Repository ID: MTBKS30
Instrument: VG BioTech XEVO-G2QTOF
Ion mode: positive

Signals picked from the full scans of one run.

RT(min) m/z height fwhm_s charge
1.96 241.157 3.8e2 3 -
1.96 202.950 3.5e2 9 -
1.96 171.991 3.1e2 4 -
1.96 169.976 2.0e2 9 -
1.96 111.020 2.0e2 4 -
1.96 178.084 3.0e2 3 -
1.96 322.153 2.5e2 6 -
1.96 275.111 1.8e2 1 -
1.96 140.106 1.7e2 2 -
1.96 146.056 1.6e2 5 -
1.96 170.082 1.4e2 3 -
1.96 174.538 1.3e2 2 -
1.97 139.038 3.7e2 6 -
1.97 298.185 2.5e2 2 -
1.97 476.118 2.1e2 3 -
1.97 184.098 1.7e2 6 -
1.97 306.042 4.2e2 6 -
1.97 605.250 3.4e2 5 -
1.97 147.075 2.4e2 20 -
1.98 415.098 3.2e2 4 -
1.98 198.083 2.9e2 4 -
1.98 127.042 2.4e2 5 -
1.98 346.114 2.2e2 2 -
1.98 277.084 1.6e2 2 -
1.98 271.134 1.4e2 2 -
1.98 253.128 3.7e2 3 -
1.98 165.055 3.6e2 3 -
1.98 202.954 3.2e2 2 -
1.98 265.150 2.4e2 4 -
1.98 422.117 1.5e2 1 -
1.98 147.930 1.4e2 3 -
1.99 201.122 4.5e2 2 -
1.99 188.090 2.5e2 7 -
1.99 113.964 2.5e2 6 -
1.99 146.061 1.8e2 2 -
1.99 283.162 1.4e2 2 -
1.99 291.084 4.0e2 4 -
1.99 200.133 3.0e2 2 -
1.99 98.983 2.9e2 4 -
1.99 166.083 2.3e2 10 -
1.99 352.143 1.9e2 5 -
1.99 619.214 1.7e2 4 -
2.00 201.125 5.0e2 4 -
2.00 259.075 2.7e2 5 -
2.00 169.977 2.4e2 6 -
2.00 166.088 2.2e2 11 -
2.00 137.060 2.2e2 7 -
2.00 163.060 1.6e2 7 -
2.00 184.984 1.5e2 6 -
2.00 164.039 1.7e2 6 -
2.00 606.228 1.5e2 4 -
2.03 175.087 5.0e2 3 -
2.03 150.054 4.7e2 4 -
2.03 200.128 2.8e2 5 -
2.03 468.155 2.3e2 4 -
2.04 127.038 3.3e2 8 -
2.04 355.105 1.6e2 3 -
2.04 130.008 1.6e2 10 -
2.04 89.506 1.5e2 8 -
2.04 154.966 1.3e2 6 -
2.05 310.183 2.1e2 4 -
2.05 152.083 2.0e2 4 -
2.05 184.130 1.7e2 4 -
2.05 306.094 1.6e2 3 -
2.05 144.068 1.6e2 3 -
2.05 148.060 1.4e2 5 -
2.06 129.140 2.2e2 5 -
2.06 232.099 1.9e2 4 -
2.06 85.028 1.8e2 6 -
2.06 169.981 1.8e2 7 -
2.06 97.026 1.2e2 5 -
2.06 303.088 4.7e2 5 -
2.06 480.244 4.5e2 3 -
2.06 318.040 4.4e2 4 -
2.06 145.049 3.5e2 4 -
2.06 209.090 2.8e2 5 -
2.06 282.156 1.6e2 3 -
2.06 202.955 1.5e2 6 -
2.07 233.983 3.3e2 5 -
2.07 258.100 2.4e2 3 -
2.07 229.103 1.7e2 4 -
2.07 371.138 1.6e2 5 -
2.07 129.020 1.4e2 8 -
2.07 462.235 1.4e2 2 -
2.08 292.603 3.2e2 5 -
2.09 197.061 4.5e2 3 -
2.09 184.136 3.3e2 2 -
2.09 306.180 2.3e2 4 -
2.09 145.081 2.1e2 3 -
2.09 607.230 1.9e2 3 -
2.09 340.191 1.4e2 6 -
2.10 310.191 1.6e2 3 -
2.11 281.114 2.6e2 2 -
2.11 327.128 2.2e2 4 -
2.11 200.088 1.9e2 4 -
2.12 181.050 4.5e2 4 -
2.12 182.118 2.7e2 5 -
2.12 169.051 1.5e2 5 -
2.12 341.140 1.5e2 7 -
2.13 352.234 4.5e2 5 -
2.13 603.229 2.4e2 4 -
2.13 159.960 1.3e2 16 -
2.13 141.052 1.2e2 6 -
2.13 113.059 1.2e2 7 -
2.14 460.217 3.7e2 3 -
2.14 411.065 2.7e2 5 -
2.14 426.031 2.1e2 4 -
2.14 127.072 2.0e2 5 -
2.14 153.134 1.4e2 4 -
2.14 345.144 1.3e2 6 -
2.17 373.112 3.8e2 4 1
2.17 411.069 3.6e2 4 -
2.17 127.069 2.7e2 5 -
2.17 113.965 2.1e2 15 -
2.18 146.166 3.1e2 3 -
2.18 139.038 2.9e2 4 -
2.18 413.199 2.8e2 5 -
2.18 371.101 2.8e2 4 -
2.18 179.035 2.4e2 5 -
2.18 146.089 2.3e2 6 -
2.18 153.052 1.6e2 8 -
2.18 313.094 1.4e2 4 -
2.18 111.044 1.3e2 6 -
2.19 147.066 1.7e2 11 -
2.19 129.053 1.7e2 5 -
2.21 467.046 2.9e2 5 -
2.21 400.146 2.7e2 5 -
2.21 169.978 1.7e2 6 -
2.21 72.081 1.4e2 3 -
2.22 178.051 3.3e2 4 -
2.22 394.044 2.5e2 4 -
2.22 154.988 1.7e2 5 -
2.23 400.138 2.3e2 3 -
2.23 190.047 2.0e2 5 -
2.23 322.214 2.0e2 6 -
2.23 123.043 1.9e2 2 -
2.23 125.567 1.6e2 12 -
2.24 190.051 2.5e2 5 -
2.24 337.089 2.2e2 4 -
2.24 291.090 1.4e2 10 -
2.24 635.246 1.4e2 6 -
2.25 427.212 3.1e2 8 -
2.25 147.061 1.9e2 6 -
2.25 153.055 1.5e2 10 -
2.25 327.107 1.4e2 12 -
2.26 157.050 2.4e2 6 -
2.26 149.024 1.8e2 7 -
2.27 605.223 4.2e2 5 -
2.27 139.073 1.9e2 7 -
2.27 138.058 1.7e2 7 -
2.27 458.150 1.3e2 8 -
2.27 111.984 1.2e2 12 -
2.28 121.064 4.1e2 4 -
2.28 131.050 4.1e2 4 -
2.28 138.088 3.4e2 6 -
2.28 127.038 1.9e2 4 -
2.28 605.254 1.4e2 4 -
2.31 158.070 4.6e2 4 -
2.31 135.069 4.0e2 4 -
2.31 454.654 2.7e2 9 -
2.31 130.009 2.0e2 8 -
2.31 129.052 1.9e2 9 -
2.31 587.223 1.5e2 7 -
2.31 245.093 1.4e2 5 -
2.32 171.992 3.9e2 5 -
2.32 301.610 3.1e2 5 -
2.32 147.077 1.8e2 2 -
2.32 183.065 1.5e2 2 -
2.32 499.190 1.3e2 7 -
2.33 413.195 2.3e2 5 -
2.34 202.950 4.4e2 3 -
2.34 169.975 2.8e2 10 -
2.34 261.087 2.7e2 7 -
2.34 308.092 2.4e2 4 -
2.34 308.190 2.2e2 9 -
2.34 130.006 1.7e2 6 -
2.34 143.040 1.6e2 7 -
2.35 307.090 5.0e2 6 -
2.35 444.143 2.8e2 8 -
2.35 154.992 1.7e2 8 -
2.35 370.141 1.3e2 4 -
2.36 110.019 4.8e2 10 -
2.36 280.106 3.0e2 4 -
2.36 241.590 3.0e2 6 -
2.36 155.068 1.6e2 3 -
2.36 554.190 1.6e2 10 -
2.36 382.179 1.6e2 4 -
2.36 133.058 1.5e2 10 -
2.36 102.012 1.2e2 5 -
2.36 159.966 1.2e2 11 -
2.37 281.093 2.4e2 7 -
2.38 110.021 3.9e2 4 -
2.38 247.093 3.5e2 4 -
2.39 158.116 3.0e2 6 -
2.39 113.059 1.6e2 4 -
2.39 483.187 1.4e2 5 -
2.41 283.130 3.3e2 4 -
2.41 139.039 2.6e2 5 -
2.41 171.064 2.0e2 6 -
2.41 89.107 1.7e2 5 -
2.44 126.073 3.4e2 4 -
2.44 115.087 2.6e2 8 -
2.45 186.111 1.9e2 6 -
2.45 306.179 1.4e2 5 -
2.45 126.573 1.2e2 5 -
2.46 577.298 2.3e2 3 -
2.47 175.061 1.7e2 3 -
2.47 156.969 1.3e2 8 -
2.48 158.080 1.4e2 7 -
2.49 181.047 1.5e2 8 -
2.50 125.568 1.9e2 8 -
2.50 167.069 1.8e2 3 -
2.50 268.777 1.7e2 4 -
2.51 182.985 3.4e2 13 -
2.51 159.028 2.9e2 4 -
2.51 307.164 2.6e2 8 -
2.51 117.055 1.9e2 2 -
2.51 308.195 1.8e2 7 -
2.52 293.162 2.9e2 5 -
2.52 484.193 2.1e2 6 -
2.52 635.254 1.3e2 3 -
2.53 265.121 2.2e2 3 -
2.53 143.068 1.6e2 5 -
2.53 159.033 1.5e2 6 -
2.55 128.946 2.4e2 8 -
2.58 153.054 4.0e2 5 -
2.58 111.020 3.1e2 22 -
2.58 195.062 2.6e2 4 -
2.59 139.039 3.0e2 4 -
2.59 113.962 2.4e2 7 -
2.59 605.236 2.1e2 5 -
2.59 261.054 1.4e2 3 -
2.59 159.964 1.2e2 4 -
2.60 454.645 4.1e2 4 -
2.60 147.075 2.5e2 7 -
2.60 113.966 2.4e2 6 -
2.60 168.067 1.4e2 6 -
2.60 96.961 1.4e2 7 -
2.60 149.932 1.3e2 13 -
2.60 186.955 4.8e2 18 -
2.61 456.144 3.9e2 2 -
2.61 169.979 2.9e2 15 -
2.61 199.984 2.0e2 9 -
2.61 792.298 1.9e2 8 -
2.61 244.118 1.4e2 3 -
2.61 984.357 3.4e2 2 -
2.61 128.954 3.0e2 4 -
2.61 1014.350 2.7e2 2 1
2.61 792.282 2.5e2 4 1
2.61 181.052 1.8e2 13 -
2.61 112.017 1.4e2 18 -
2.61 633.220 1.4e2 2 -
2.62 207.102 4.0e2 2 -
2.62 146.117 2.4e2 5 -
2.62 635.239 1.9e2 3 -
2.62 985.345 1.9e2 3 -
2.62 201.041 1.7e2 2 -
2.62 484.187 1.2e2 4 -
2.62 115.074 2.7e2 5 -
2.62 418.159 2.6e2 2 -
2.62 130.007 1.9e2 15 -
2.62 635.260 1.4e2 2 -
2.63 484.205 3.3e2 5 -
2.63 207.066 2.6e2 5 -
2.64 258.132 2.4e2 3 -
2.64 153.128 1.9e2 11 -
2.64 154.990 1.8e2 11 -
2.65 224.129 2.7e2 2 -
2.65 267.166 2.0e2 6 -
2.65 337.090 1.6e2 7 -
2.65 501.137 1.5e2 3 -
2.65 436.159 1.4e2 3 -
2.66 723.186 2.9e2 7 -
2.66 726.223 2.9e2 5 -
2.66 454.169 2.3e2 5 -
2.66 167.069 2.2e2 11 -
2.66 354.118 1.7e2 5 -
2.67 499.127 5.0e2 7 -
2.67 151.075 3.3e2 6 -
2.67 323.053 2.3e2 6 -
2.67 182.982 2.1e2 4 -
2.67 723.172 1.7e2 6 -
2.67 822.310 1.4e2 7 -
2.71 183.065 3.8e2 7 -
2.71 89.505 2.4e2 15 -
2.71 684.240 2.2e2 5 -
2.71 129.053 1.6e2 9 -
2.71 135.080 1.4e2 9 -
2.73 169.048 2.8e2 7 -
2.73 724.187 2.3e2 8 -
2.73 184.984 2.0e2 10 -
2.74 320.166 2.3e2 12 -
2.74 454.648 1.4e2 12 -
2.76 110.019 5.0e2 30 -
2.76 691.177 1.4e2 9 -
2.77 308.176 1.9e2 7 -
2.77 113.965 1.6e2 6 -
2.77 111.043 1.4e2 9 -
2.78 171.993 3.4e2 10 -
2.78 202.950 3.2e2 7 -
2.78 659.167 2.5e2 20 -
2.78 692.164 2.5e2 4 -
2.79 481.130 4.1e2 5 -
2.79 674.147 2.8e2 3 -
2.79 487.138 1.7e2 4 -
2.79 365.251 1.3e2 14 -
2.81 488.235 1.8e2 4 -
2.81 155.071 1.4e2 10 -
2.81 158.117 1.3e2 14 -
2.82 281.099 3.9e2 6 -
2.82 182.985 3.5e2 31 -
2.82 325.089 2.6e2 6 -
2.82 153.056 1.5e2 12 -
2.82 914.273 1.5e2 4 -
2.85 726.218 4.3e2 7 -
2.85 455.141 1.4e2 8 -
2.85 519.147 1.4e2 6 -
2.85 721.153 1.3e2 8 -
2.87 179.036 3.1e2 4 -
2.87 252.138 2.9e2 4 -
2.87 382.065 2.5e2 7 -
2.88 402.575 3.6e2 9 -
2.88 207.099 3.2e2 9 -
2.88 1415.377 3.0e2 4 -
2.88 531.124 1.4e2 10 -
2.89 242.137 4.3e2 3 -
2.89 248.128 3.3e2 7 -
2.89 163.074 2.7e2 4 -
2.89 454.655 2.7e2 6 -
2.89 736.659 2.4e2 5 -
2.89 164.039 2.3e2 3 -
2.89 693.210 2.0e2 5 -
2.89 803.130 1.9e2 8 -
2.89 734.642 1.6e2 4 -
2.89 178.061 1.2e2 5 -
2.90 706.180 3.9e2 6 -
2.90 735.147 3.8e2 3 2
2.90 723.174 3.1e2 8 -
2.90 513.098 2.7e2 4 -
2.90 692.210 2.4e2 5 -
2.90 1413.337 2.0e2 4 -
2.90 142.086 1.3e2 4 -
2.91 447.114 4.5e2 8 -
2.91 158.003 3.6e2 9 -
2.91 689.174 2.1e2 10 -
2.92 280.116 2.5e2 4 -
2.92 295.114 1.4e2 5 -
2.94 147.079 3.1e2 6 -
2.94 169.085 1.6e2 7 -
2.94 154.992 1.5e2 11 -
2.95 189.091 4.8e2 5 -
2.95 666.215 4.6e2 4 -
2.95 629.161 3.9e2 4 -
2.95 721.164 1.8e2 8 1
2.95 181.045 1.6e2 4 -
2.98 387.155 4.6e2 4 1
2.98 603.227 3.2e2 9 -
2.98 186.964 1.6e2 7 -
2.98 89.506 1.4e2 11 -
2.99 147.044 3.7e2 2 -
2.99 153.055 2.5e2 5 -
2.99 156.966 2.1e2 4 -
2.99 186.950 1.5e2 5 -
2.99 111.985 1.5e2 6 -
3.00 171.994 3.6e2 3 -
3.00 403.154 3.8e2 3 -
3.00 252.143 3.1e2 6 -
3.00 186.958 3.1e2 8 -
3.00 721.181 1.9e2 13 -
3.00 113.961 1.7e2 5 -
3.00 658.177 1.6e2 5 -
3.00 613.159 1.5e2 4 -
3.00 518.139 1.4e2 10 -
3.01 250.133 3.1e2 2 -
3.01 455.149 1.9e2 7 -
3.01 674.146 1.4e2 6 -
3.02 517.128 4.9e2 2 -
3.02 225.149 3.0e2 4 -
3.02 128.949 3.0e2 10 -
3.02 151.076 2.4e2 8 -
3.02 595.168 1.8e2 2 -
3.02 130.158 4.9e2 3 -
3.02 493.218 4.1e2 2 -
3.02 347.125 3.7e2 4 -
3.02 658.152 3.4e2 7 -
3.02 365.134 3.2e2 4 -
3.02 130.005 1.9e2 3 -
3.02 603.239 1.6e2 4 -
3.02 207.068 1.5e2 3 -
3.03 197.081 3.7e2 3 -
3.03 111.020 3.7e2 3 -
3.03 705.176 3.2e2 11 -
3.03 579.209 3.0e2 4 -
3.03 154.988 2.2e2 17 -
3.03 138.055 2.2e2 3 -
3.03 428.213 1.4e2 3 -
3.03 193.069 1.3e2 14 -
3.04 318.155 2.7e2 3 -
3.04 650.220 1.3e2 4 -
3.05 443.234 3.2e2 4 -
